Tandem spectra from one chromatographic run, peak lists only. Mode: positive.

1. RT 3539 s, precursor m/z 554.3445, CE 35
- above 30% of base peak: 536.429, 537.409
- 10-30%: 184.063

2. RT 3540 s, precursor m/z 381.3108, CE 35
- above 30% of base peak: 363.314, 364.347
- 10-30%: 346.302
- below 10%: 292.326

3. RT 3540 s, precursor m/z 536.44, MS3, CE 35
- above 30% of base peak: 243.197, 279.263, 353.293, 420.487, 518.534
- 10-30%: 184.078, 215.496, 246.114, 261.366, 323.259, 441.392, 459.493, 524.221
- below 10%: 163.071, 175.090, 185.418, 187.048, 240.110, 253.166, 258.264, 278.636, 317.212, 333.175, 345.328, 406.527

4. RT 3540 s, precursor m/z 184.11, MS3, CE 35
- above 30% of base peak: 124.887

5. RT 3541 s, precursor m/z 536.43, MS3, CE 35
- above 30% of base peak: 253.086, 279.240, 353.344, 518.387
- 10-30%: 166.045, 177.401, 183.856, 243.222, 251.337, 269.474, 323.600, 335.327
- below 10%: 159.058, 163.211, 261.296, 317.409, 346.265, 406.453, 420.442, 441.312, 460.096

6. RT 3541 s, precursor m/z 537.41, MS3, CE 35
- above 30% of base peak: 163.970, 199.100, 251.571, 279.144, 280.405, 336.471, 353.266, 354.260, 383.391, 387.554, 519.420
- 10-30%: 173.184, 180.821, 212.372, 244.058, 253.995, 459.775
- below 10%: 323.495

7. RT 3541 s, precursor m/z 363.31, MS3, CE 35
- above 30% of base peak: 292.334, 345.365, 346.385
- below 10%: 152.309, 247.243, 249.319, 257.177, 265.254, 274.286, 275.193, 328.423, 335.468

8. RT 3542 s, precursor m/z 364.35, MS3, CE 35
- above 30% of base peak: 346.385
- below 10%: 153.116, 265.233, 292.159

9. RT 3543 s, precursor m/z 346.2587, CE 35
- above 30% of base peak: 172.878, 212.804, 275.163, 293.122, 311.189
- 10-30%: 195.084, 310.374, 328.199, 328.966
- below 10%: 154.963, 165.012, 198.812, 255.073, 262.018, 268.773, 283.133, 296.872, 301.036, 325.086

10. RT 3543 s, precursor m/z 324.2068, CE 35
- above 30% of base peak: 268.131

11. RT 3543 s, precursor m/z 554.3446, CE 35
- above 30% of base peak: 537.423, 538.537
- 10-30%: 183.973
- below 10%: 184.984

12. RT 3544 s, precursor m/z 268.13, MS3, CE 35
- above 30% of base peak: 212.047
- below 10%: 252.157

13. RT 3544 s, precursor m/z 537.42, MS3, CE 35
- above 30% of base peak: 181.012, 234.265, 261.011, 279.371, 290.529, 348.353, 353.998, 359.385, 360.202
- 10-30%: 184.953

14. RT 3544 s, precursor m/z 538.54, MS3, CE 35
- above 30% of base peak: 281.818, 354.791, 397.271, 466.758, 510.268, 520.505, 524.395
- 10-30%: 238.037, 241.410, 244.054

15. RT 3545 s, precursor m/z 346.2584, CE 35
- above 30% of base peak: 212.845, 275.280, 293.202, 311.277
- 10-30%: 172.956, 195.091, 329.232, 329.922
- below 10%: 155.024, 257.082, 282.961, 297.338, 315.116

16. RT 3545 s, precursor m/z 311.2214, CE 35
- above 30% of base peak: 293.136
- 10-30%: 275.253
- below 10%: 293.899, 301.740

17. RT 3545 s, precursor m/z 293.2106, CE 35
- above 30% of base peak: 275.168
- below 10%: 257.111

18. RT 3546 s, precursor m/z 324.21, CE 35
- above 30% of base peak: 268.205

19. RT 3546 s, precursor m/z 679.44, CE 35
- above 30% of base peak: 316.978, 351.324, 618.870, 619.589, 643.293
- 10-30%: 445.294, 661.417

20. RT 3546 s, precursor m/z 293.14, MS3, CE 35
- above 30% of base peak: 275.232
- below 10%: 239.204, 257.154

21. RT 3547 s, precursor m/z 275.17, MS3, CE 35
- above 30% of base peak: 257.132
- 10-30%: 149.132, 159.150, 161.038, 171.144, 173.105, 229.211, 239.241, 247.220
- below 10%: 119.178, 120.735, 131.053, 145.088, 147.246, 151.064, 154.963, 156.955, 165.239, 177.305, 178.933, 183.019, 193.102, 201.293, 213.264, 215.009, 233.151

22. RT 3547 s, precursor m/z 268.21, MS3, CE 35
- above 30% of base peak: 212.108
- below 10%: 252.254

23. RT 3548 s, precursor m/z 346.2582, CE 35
- above 30% of base peak: 212.955, 275.233, 293.129, 311.008
- 10-30%: 172.867
- below 10%: 195.131

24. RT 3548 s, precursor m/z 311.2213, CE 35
- above 30% of base peak: 293.196
- 10-30%: 275.239
- below 10%: 235.279, 257.195

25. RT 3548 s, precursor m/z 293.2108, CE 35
- above 30% of base peak: 275.199
- below 10%: 257.092

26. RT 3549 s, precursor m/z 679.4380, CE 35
- above 30% of base peak: 333.349, 351.248, 661.403
- 10-30%: 315.235, 596.410, 643.340
- below 10%: 367.971, 369.087, 392.093, 506.926, 564.668, 583.298

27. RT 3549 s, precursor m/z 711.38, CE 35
- above 30% of base peak: 267.169, 383.294
- below 10%: 346.227, 347.156, 365.217, 478.160, 594.192, 595.093, 693.206

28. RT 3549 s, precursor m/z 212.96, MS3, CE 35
- above 30% of base peak: 195.134

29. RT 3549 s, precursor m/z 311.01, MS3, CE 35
- above 30% of base peak: 275.104, 293.218
- 10-30%: 300.064

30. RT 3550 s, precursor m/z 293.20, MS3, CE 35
- above 30% of base peak: 275.271
- below 10%: 249.089

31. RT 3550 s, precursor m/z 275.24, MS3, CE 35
- above 30% of base peak: 133.075, 159.051, 173.278, 183.029, 201.286, 239.089, 247.440, 257.163
- 10-30%: 119.247, 145.000, 217.147, 229.428
- below 10%: 147.362

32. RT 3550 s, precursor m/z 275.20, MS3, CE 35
- above 30% of base peak: 239.196, 257.217
- 10-30%: 146.962, 159.078, 173.042, 229.179, 247.141
- below 10%: 119.004, 121.071, 131.025, 132.994, 145.095, 149.038, 157.149, 161.150, 163.089, 164.983, 171.165, 175.143, 183.240, 187.014, 193.074, 197.184, 199.184, 201.221, 205.169, 215.131, 233.092

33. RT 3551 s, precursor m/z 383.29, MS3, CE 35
- above 30% of base peak: 267.019, 365.277
- 10-30%: 347.241

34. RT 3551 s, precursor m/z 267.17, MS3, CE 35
- above 30% of base peak: 201.134, 211.047, 223.105, 228.920, 248.933
- 10-30%: 218.906, 239.215, 245.024, 247.005
- below 10%: 164.910, 170.827, 178.789, 199.045, 217.122, 221.246, 261.238, 264.878

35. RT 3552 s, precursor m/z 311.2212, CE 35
- above 30% of base peak: 275.228, 293.138

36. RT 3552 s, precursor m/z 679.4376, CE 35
- above 30% of base peak: 351.269
- 10-30%: 661.307
- below 10%: 235.136, 333.294, 563.412, 643.407

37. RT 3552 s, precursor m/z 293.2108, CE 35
- above 30% of base peak: 275.230
- below 10%: 257.180

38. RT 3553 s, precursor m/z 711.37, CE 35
- above 30% of base peak: 383.108
- 10-30%: 267.081, 365.224
- below 10%: 347.198, 693.238

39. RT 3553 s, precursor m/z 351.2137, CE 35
- above 30% of base peak: 333.332
- 10-30%: 235.190, 281.230
- below 10%: 161.112, 171.024, 229.159, 236.170, 241.012, 253.260, 289.063, 342.402

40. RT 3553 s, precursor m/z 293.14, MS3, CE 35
- above 30% of base peak: 275.199
- below 10%: 171.195, 257.216

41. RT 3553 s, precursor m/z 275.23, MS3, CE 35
- above 30% of base peak: 133.064, 229.102, 257.230
- 10-30%: 90.939, 131.172, 145.359, 157.243, 159.121, 161.104, 171.176, 173.099, 183.307, 197.132, 233.122, 239.370, 247.159
- below 10%: 119.010, 143.023, 144.140, 146.927, 168.991, 189.028, 193.296, 201.183, 213.029, 215.299, 220.885, 231.076

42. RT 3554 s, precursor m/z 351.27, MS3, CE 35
- above 30% of base peak: 333.185
- 10-30%: 221.054, 235.099, 281.283, 315.335
- below 10%: 223.226, 275.836

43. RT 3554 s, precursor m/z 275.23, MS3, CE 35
- above 30% of base peak: 239.284, 257.280
- 10-30%: 146.948, 159.109, 161.081, 173.080, 229.204, 247.165
- below 10%: 119.025, 133.038, 135.173, 145.101, 149.154, 157.078, 163.036, 164.991, 171.086, 175.114, 183.124, 187.069, 189.157, 197.131, 201.163, 205.101, 211.182, 213.133, 215.201, 233.149

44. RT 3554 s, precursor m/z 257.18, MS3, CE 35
- above 30% of base peak: 201.089, 229.223, 238.960
- 10-30%: 159.364, 173.121, 189.267, 197.348, 215.324
- below 10%: 161.178, 168.998, 213.347

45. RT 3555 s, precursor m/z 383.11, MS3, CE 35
- above 30% of base peak: 267.087, 365.162
- 10-30%: 347.137

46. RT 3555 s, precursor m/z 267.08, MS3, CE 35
- above 30% of base peak: 200.991, 211.048, 223.099, 237.228, 247.140, 248.914
- 10-30%: 198.960, 217.018, 218.901, 221.176, 228.997
- below 10%: 167.190, 174.805, 188.856, 193.000, 241.132, 244.829, 263.132, 264.573

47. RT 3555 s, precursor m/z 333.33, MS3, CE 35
- above 30% of base peak: 315.133
- 10-30%: 219.013, 253.461, 262.853
- below 10%: 296.825

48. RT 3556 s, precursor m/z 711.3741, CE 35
- above 30% of base peak: 383.099
- 10-30%: 267.169, 365.190, 594.161
- below 10%: 347.202, 478.205, 576.155, 674.067, 692.351, 693.381

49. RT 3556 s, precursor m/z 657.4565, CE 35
- above 30% of base peak: 267.253, 402.287, 592.088, 613.471, 622.619, 627.247, 639.110
- 10-30%: 286.762, 319.228, 386.379, 443.318, 469.130, 583.637, 621.303, 648.173

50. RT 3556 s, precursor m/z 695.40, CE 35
- above 30% of base peak: 367.305
- below 10%: 251.202, 331.202, 349.196, 677.314

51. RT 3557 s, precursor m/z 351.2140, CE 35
- above 30% of base peak: 281.262, 333.237
- 10-30%: 235.286
- below 10%: 263.300, 315.333

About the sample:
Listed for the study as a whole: food metagenome, blank sample
Mass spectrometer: LTQ-FT (Thermo Fisher Scientific)
Sample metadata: food: Bread; organism: food metagenome
Dataset: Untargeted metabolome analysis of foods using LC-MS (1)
